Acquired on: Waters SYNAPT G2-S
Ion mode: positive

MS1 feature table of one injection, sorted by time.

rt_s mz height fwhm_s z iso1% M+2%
591 699.8803 1.2e4 21 - - -
591 763.0025 1.2e4 21 - - -
591 799.2875 1.2e4 16 - - -
591 764.9924 1.1e4 21 - - -
591 835.2568 1.1e4 42 - - -
591 835.3085 1.1e4 17 - - -
591 799.2380 1.0e4 21 - - -
591 816.7947 1.0e4 51 - - -
591 799.7701 1.0e4 25 - - -
591 809.3899 1.0e4 16 2 79 -
591 839.1949 9.9e3 26 - - -
591 783.6190 9.9e3 30 - - -
591 809.2950 9.7e3 30 - - -
591 763.5898 9.3e3 33 - - -
591 809.6967 9.0e3 30 2 86 -
591 785.7974 9.0e3 26 - - -
591 803.7457 9.0e3 25 - - -
591 804.0549 8.5e3 47 - - -
591 802.0038 8.3e3 21 - - -
591 801.8089 7.8e3 25 - - -
591 811.0907 7.7e3 26 - - -
591 765.4149 7.7e3 25 - - -
591 756.3740 7.3e3 30 - - -
591 847.4097 6.7e3 26 - - -
591 801.9014 6.5e3 38 - - -
591 809.2380 6.2e3 30 - - -
591 811.3389 5.6e3 25 - - -
595 803.1891 8.1e3 16 - - -
595 811.3949 7.4e3 25 - - -
595 841.0006 5.3e3 35 - - -
598 770.1317 8.2e3 17 - - -
598 839.1485 6.3e3 30 - - -
603 808.7409 3.0e4 22 1 17 -
603 769.4179 1.4e4 35 - - -
603 846.2593 1.0e4 33 - - -
603 769.3218 7.2e3 33 - - -
607 814.2337 9.6e3 17 - - -
612 174.0127 5.6e3 22 - - -
616 297.0577 1.4e4 30 - - -
616 154.9828 1.2e4 22 - - -
616 136.9724 6.6e3 22 - - -
621 793.0462 1.4e4 25 3 115 -
621 825.1980 8.1e3 60 - - -
625 827.6664 2.9e4 13 - - -
625 827.7144 2.2e4 30 - - -
625 792.5960 2.0e4 21 1 34 -
625 826.9689 2.0e4 21 1 67 -
625 827.7959 1.9e4 25 - - -
625 792.5112 1.8e4 25 - - -
625 827.6202 1.8e4 21 - - -
625 792.6806 1.7e4 44 - - -
625 792.6368 1.7e4 21 2 92 -
625 826.8450 1.7e4 39 3 104 -
625 793.3050 1.7e4 21 - - -
625 827.8373 1.6e4 16 - - -
625 827.5334 1.6e4 16 - - -
625 827.4886 1.5e4 25 1 47 -
625 760.9301 1.4e4 30 - - -
625 826.1428 1.4e4 30 - - -
625 791.7991 1.3e4 35 2 89 -
625 827.4490 1.3e4 21 - - -
625 760.8524 1.2e4 16 - - -
625 828.0147 1.2e4 30 - - -
625 761.4536 1.2e4 30 - - -
625 761.0108 1.2e4 35 - - -
625 792.3948 1.1e4 43 3 159 -
625 826.7130 1.1e4 34 3 240 -
625 761.6947 1.1e4 34 - - -
625 826.6665 1.1e4 21 3 235 -
625 761.4125 1.0e4 34 - - -
625 791.7249 9.9e3 25 - - -
625 827.3580 9.8e3 34 - - -
625 824.8462 9.7e3 26 - - -
625 814.1337 9.5e3 34 - - -
625 826.0568 9.3e3 21 - - -
625 760.7700 9.2e3 30 - - -
625 792.8902 8.1e3 21 3 229 -
625 824.8841 8.0e3 38 - - -
625 792.1389 7.4e3 21 3 219 -
625 817.4783 6.9e3 47 - - -
625 791.2675 5.9e3 30 - - -
625 834.7461 5.6e3 43 - - -
625 825.6613 5.0e3 47 - - -
628 814.4069 2.8e4 21 - - -
628 814.4728 2.7e4 26 - - -
628 814.3393 2.7e4 21 - - -
628 827.1423 2.6e4 16 - - -
628 826.8878 2.5e4 25 1 65 -
628 814.2733 2.4e4 18 3 103 -
628 827.0986 2.3e4 30 - - -
628 827.7576 2.2e4 16 1 26 -
628 763.5056 2.1e4 21 - - -
628 763.5690 2.1e4 18 - - -
628 826.9286 2.0e4 35 1 49 -
628 763.6310 2.0e4 18 - - -
628 792.5580 1.9e4 26 - - -
628 792.3848 1.9e4 21 3 94 -
628 826.8367 1.8e4 16 - - -
628 791.9286 1.6e4 21 2 100 -
628 760.8094 1.5e4 21 - - -
628 826.4079 1.4e4 21 3 85 -
628 826.3178 1.4e4 34 - - -
628 763.7575 1.3e4 21 - - -
628 827.3194 1.3e4 18 - - -
628 813.2706 1.3e4 30 - - -
628 792.7606 1.3e4 21 2 136 -
628 762.3835 1.2e4 21 - - -
628 763.3794 1.2e4 21 - - -
628 848.4995 1.2e4 18 - - -
628 793.1716 1.2e4 34 - - -
628 718.7128 1.2e4 21 - - -
628 805.1986 1.1e4 21 - - -
628 791.8488 1.1e4 30 - - -
628 814.1436 1.1e4 60 - - -
628 762.5678 1.1e4 26 - - -
628 718.7720 1.1e4 21 - - -
628 813.1380 1.0e4 21 - - -
628 761.0527 9.8e3 25 - - -
628 762.4447 9.7e3 18 - - -
628 825.1415 9.6e3 26 3 77 -
628 848.6446 9.0e3 21 - - -
628 805.3967 8.9e3 18 - - -
628 763.3166 8.8e3 47 2 102 -
628 760.2924 8.3e3 25 - - -
628 826.5798 8.2e3 26 - - -
628 792.2608 8.0e3 38 - - -
628 758.3741 7.8e3 35 - - -
628 849.4117 6.9e3 34 - - -
628 833.1434 6.6e3 42 - - -
628 833.7712 6.4e3 39 - - -
628 826.0065 6.2e3 55 - - -
628 827.2563 6.1e3 56 - - -
628 831.1929 5.9e3 21 - - -
628 841.8998 5.0e3 48 - - -
633 792.5491 1.8e4 35 - - -
633 814.2066 1.6e4 21 3 145 -
633 827.2359 1.2e4 48 3 82 -
633 718.6533 1.1e4 21 - - -
633 763.4412 1.1e4 21 - - -
633 828.0594 1.0e4 21 - - -
633 826.3559 1.0e4 30 - - -
633 826.1814 8.4e3 39 - - -
633 761.4918 7.9e3 25 - - -
633 827.4113 7.5e3 21 - - -
633 815.3314 6.4e3 30 - - -
633 848.5532 6.4e3 26 - - -
633 841.4878 6.1e3 35 - - -
633 797.5990 6.1e3 39 - - -
637 826.2245 1.2e4 38 - - -
637 829.1420 9.4e3 39 - - -
637 760.9698 9.0e3 26 - - -
637 829.3128 8.7e3 38 - - -
637 796.3950 7.1e3 30 - - -
637 817.9400 5.5e3 21 - - -
642 137.0418 2.5e4 34 - - -
642 849.8342 5.8e3 46 - - -
642 829.6642 4.7e3 26 - - -
646 840.1869 4.0e3 42 - - -
651 844.9533 5.5e3 35 - - -
651 849.4594 5.5e3 47 - - -
651 763.5306 4.2e3 21 - - -
651 763.3888 3.6e3 30 - - -
655 462.2654 2.1e4 42 1 27 -
655 520.2670 5.0e3 51 - - -
655 829.3428 4.9e3 25 - - -
655 480.2753 4.9e3 46 - - -
655 791.2132 3.7e3 35 - - -
658 845.2195 5.7e3 30 - - -
658 848.5736 5.1e3 30 3 92 -
658 828.0469 4.6e3 56 - - -
658 825.1502 4.1e3 42 - - -
658 814.6612 3.9e3 26 - - -
663 673.2264 1.1e4 30 - - -
663 841.8495 4.9e3 30 - - -
663 849.0087 4.8e3 30 2 100 -
663 826.0552 4.7e3 26 3 82 -
663 843.9050 4.6e3 25 - - -
663 838.8036 4.3e3 35 - - -
663 842.2775 4.2e3 25 - - -
663 848.8148 4.1e3 21 - - -
663 849.7505 3.8e3 30 - - -
663 836.7087 3.6e3 37 - - -
663 813.1887 3.5e3 30 - - -
663 808.6394 3.1e3 35 - - -
667 848.6321 6.5e3 30 - - -
667 834.4168 4.8e3 38 - - -
667 843.8356 4.4e3 54 - - -
667 827.8336 4.3e3 33 - - -
667 808.9018 4.0e3 25 - - -
667 839.3748 3.6e3 30 - - -
667 805.1975 3.3e3 33 - - -
672 826.9573 4.0e3 38 - - -
672 793.4202 3.7e3 30 - - -
672 793.0452 3.3e3 21 - - -
676 826.2358 3.8e3 21 - - -
681 848.3154 4.2e3 21 - - -
688 475.2800 3.1e3 38 - - -
693 240.2318 5.9e4 17 - - -
693 288.2890 3.9e4 17 - - -
697 425.1557 8.3e4 14 1 23 -
697 313.2730 3.4e3 62 - - -
697 119.0496 2.9e3 17 - - -
697 553.1155 2.6e3 17 - - -
702 409.1610 2.5e4 22 - - -
702 339.2887 7.0e3 71 1 20 -
702 621.2988 4.2e3 50 - - -
702 520.2701 2.7e3 29 - - -
702 272.9357 2.5e3 21 - - -
705 581.3064 2.9e3 42 - - -
705 595.2826 2.4e3 38 - - -
705 301.0746 2.1e3 80 - - -
705 819.5162 1.9e3 21 - - -
710 839.8567 9.8e3 21 - - -
710 423.2342 8.6e3 16 - - -
710 839.0558 6.5e3 21 - - -
710 563.2959 3.0e3 43 - - -
714 839.4567 1.5e4 21 - - -
714 839.6559 1.4e4 21 - - -
714 839.2549 1.2e4 21 - - -
714 350.2536 9.0e3 26 1 30 -
714 840.0560 5.5e3 21 - - -
714 843.6501 3.1e3 17 - - -
714 843.8562 2.8e3 34 - - -
718 475.1383 3.5e4 46 1 33 17
718 491.1121 1.0e4 46 1 38 60
718 293.1722 2.7e3 24 - - -
722 316.3203 6.5e4 17 - - -
722 272.2941 2.3e4 12 - - -
722 316.0540 2.4e3 42 - - -
722 235.1674 2.3e3 29 - - -
722 725.5520 1.8e3 62 - - -
726 393.3080 3.1e5 12 - - -
726 268.2635 2.8e5 17 - - -
726 304.2995 1.7e5 17 - - -
726 258.2790 1.2e5 12 - - -
726 100.9573 2.4e3 97 - - -
731 186.1853 1.4e4 21 - - -
731 337.2337 3.7e3 22 - - -
731 139.9882 3.4e3 106 - - -
731 293.2088 3.1e3 22 - - -
731 245.1510 3.0e3 12 - - -
731 140.0684 2.7e3 67 - - -
731 187.1482 2.6e3 24 - - -
735 307.1873 2.6e4 14 - - -
735 212.9700 1.3e4 42 - - -
735 315.0527 8.7e3 45 - - -
735 253.9966 5.8e3 54 - - -
735 209.1537 4.9e3 26 - - -
735 194.9596 4.4e3 50 - - -
735 196.9751 3.7e3 46 - - -
735 645.3318 2.8e3 88 - - -
735 226.9860 2.6e3 42 - - -
735 213.9699 2.3e3 38 - - -
735 273.0057 2.2e3 42 - - -
735 452.8482 1.8e3 24 2 66 -
735 435.1464 1.7e3 33 - - -
740 597.3312 2.2e3 64 - - -
743 332.3305 2.9e4 17 1 22 -
743 249.1831 4.6e3 38 - - -
743 847.5195 2.1e3 63 - - -
747 820.5361 4.2e3 21 - - -
747 824.5226 2.3e3 26 - - -
747 623.3518 2.1e3 68 - - -
747 305.2077 2.1e3 29 - - -
752 284.3309 5.4e5 14 1 18 -
752 321.2033 2.5e3 17 - - -
755 520.3372 1.0e4 14 - - -
755 413.1351 8.2e3 43 1 32 -
755 548.2939 8.0e3 83 1 29 -
755 269.2079 4.6e3 33 - - -
755 118.0867 3.2e3 109 - - -
755 441.2959 2.2e3 96 1 27 -
760 397.1613 3.9e4 51 1 32 -
760 526.3120 2.0e4 76 1 29 6
760 816.6373 8.2e3 21 - - -
760 263.1981 4.1e3 17 - - -
760 621.4247 3.7e3 26 - - -
760 197.0445 3.3e3 29 - - -
760 326.3771 2.8e3 21 - - -
760 341.1576 2.0e3 34 - - -
760 637.3986 1.9e3 21 - - -
764 357.1692 5.4e4 33 - - -
764 239.0915 3.2e4 33 - - -
764 365.1351 2.1e4 12 - - -
764 339.1589 2.0e4 42 - - -
764 335.2182 9.5e3 17 - - -
764 282.2785 8.4e3 21 - - -
764 134.9931 7.1e3 29 - - -
764 119.0860 4.4e3 42 - - -
764 213.0399 1.8e3 26 - - -
769 360.3619 3.0e4 16 - - -
769 508.3015 8.4e3 88 1 28 -
769 824.5574 4.5e3 33 - - -
769 105.0340 4.2e3 12 - - -
769 601.3323 2.4e3 68 1 37 -
769 106.0504 1.9e3 106 - - -
773 335.1248 2.2e5 17 - - -
773 341.3045 1.9e5 52 1 21 3
773 623.3147 1.2e5 42 1 28 6
773 583.3222 1.2e5 47 1 27 6
773 565.3119 1.0e5 43 1 28 7
773 496.3380 3.8e4 17 1 24 -
773 149.0237 2.0e4 21 - - -
773 645.2966 1.5e4 68 1 28 6
773 639.2872 1.3e4 63 1 31 14
773 518.3196 9.6e3 17 - - -
773 772.6109 8.0e3 16 - - -
773 421.2701 6.7e3 55 1 26 -
773 657.2521 6.2e3 64 1 39 42
773 849.5001 5.5e3 119 - - -
773 661.2686 4.5e3 59 1 36 -
773 478.3276 4.5e3 80 1 25 -
773 840.4807 1.8e3 33 - - -
776 728.5843 6.6e3 16 - - -
776 255.2315 4.6e3 12 - - -
776 277.2139 3.4e3 21 - - -
776 465.2341 3.3e3 54 - - -
776 443.2517 3.2e3 59 - - -
776 570.2783 3.2e3 88 - - -
776 429.3193 3.1e3 43 1 30 -
776 155.0104 2.8e3 68 - - -
776 838.5527 2.4e3 56 - - -
776 837.5394 1.7e3 59 - - -
781 786.5015 4.5e4 54 1 43 -
781 818.5074 2.3e4 76 1 49 -
781 802.4754 7.5e3 51 - - -
781 580.4312 4.2e3 38 1 41 -
781 808.5123 3.0e3 52 - - -
781 824.4591 2.4e3 42 1 52 -
781 744.4652 1.9e3 77 - - -
781 771.5061 1.9e3 80 - - -
781 653.2197 1.8e3 30 - - -
785 764.5197 2.8e5 42 1 42 11
785 623.5010 6.8e4 46 1 42 12
785 803.5364 2.6e4 77 - - -
785 808.4840 8.6e3 54 - - -
785 768.4908 5.1e3 64 1 58 -
785 759.4294 2.9e3 42 1 55 -
785 825.5185 2.7e3 68 - - -
785 816.5748 2.5e3 54 1 64 -
790 730.5352 2.8e4 54 1 45 -
790 228.2322 1.4e4 17 - - -
790 227.2003 5.7e3 30 - - -
790 738.4525 4.5e3 65 1 40 -
790 723.4952 3.8e3 44 - - -
790 840.5671 2.4e3 77 - - -
790 759.4434 2.4e3 38 1 53 -
790 809.4772 2.3e3 60 - - -
794 732.5498 2.2e4 80 1 44 -
794 824.5272 6.8e3 34 - - -
794 291.2305 3.3e3 17 - - -
794 836.5113 2.8e3 44 - - -
794 735.4320 2.7e3 37 1 38 -
794 550.4283 2.5e3 35 1 53 -
794 621.2732 2.4e3 33 - - -
794 265.2519 2.3e3 51 - - -
794 760.2233 1.9e3 21 - - -
794 826.5799 1.9e3 39 - - -
794 759.9708 1.7e3 56 - - -
799 756.5512 4.1e5 47 1 42 -
799 790.5351 1.1e5 30 1 47 14
799 802.5332 5.5e4 73 - - -
799 794.5072 4.9e4 54 1 45 -
799 649.5167 2.6e4 30 1 47 14
799 758.6120 6.2e3 55 - - -
799 809.4915 4.6e3 54 - - -
799 824.5108 4.3e3 59 - - -
799 770.5137 3.3e3 66 1 43 -
799 283.2629 3.1e3 33 - - -
799 701.5562 2.0e3 59 - - -
799 836.5387 1.8e3 84 - - -
802 780.5490 7.7e5 65 1 42 -
802 796.5226 2.6e5 65 1 41 17
802 820.5229 7.7e4 35 1 45 -
802 812.5177 2.8e4 42 1 48 -
802 721.4752 2.2e4 63 1 48 14
802 736.4881 7.8e3 21 - - -
802 772.5464 6.3e3 51 - - -
802 834.5005 5.0e3 56 1 56 43
802 776.5684 4.9e3 30 - - -
802 719.4586 4.8e3 55 - - -
802 838.5060 4.7e3 52 1 48 -
802 761.4485 4.6e3 42 1 56 -
802 832.5004 4.4e3 77 - - -
802 803.4768 4.3e3 42 - - -
802 595.4699 3.6e3 30 - - -
802 818.5687 3.5e3 47 - - -
802 714.5033 2.7e3 30 - - -
802 759.7725 2.2e3 34 - - -
802 759.8985 2.1e3 46 - - -
802 834.5216 2.0e3 21 - - -
806 758.5666 2.1e6 63 1 43 12
806 782.5653 7.7e5 39 1 41 -
806 785.5846 1.8e5 128 1 57 19
806 824.5480 2.3e4 60 - - -
806 849.5380 1.5e4 68 - - -
806 737.4492 1.0e4 76 - - -
806 745.4750 9.7e3 39 1 43 -
806 828.4947 6.0e3 60 1 54 -
806 840.4964 5.5e3 44 - - -
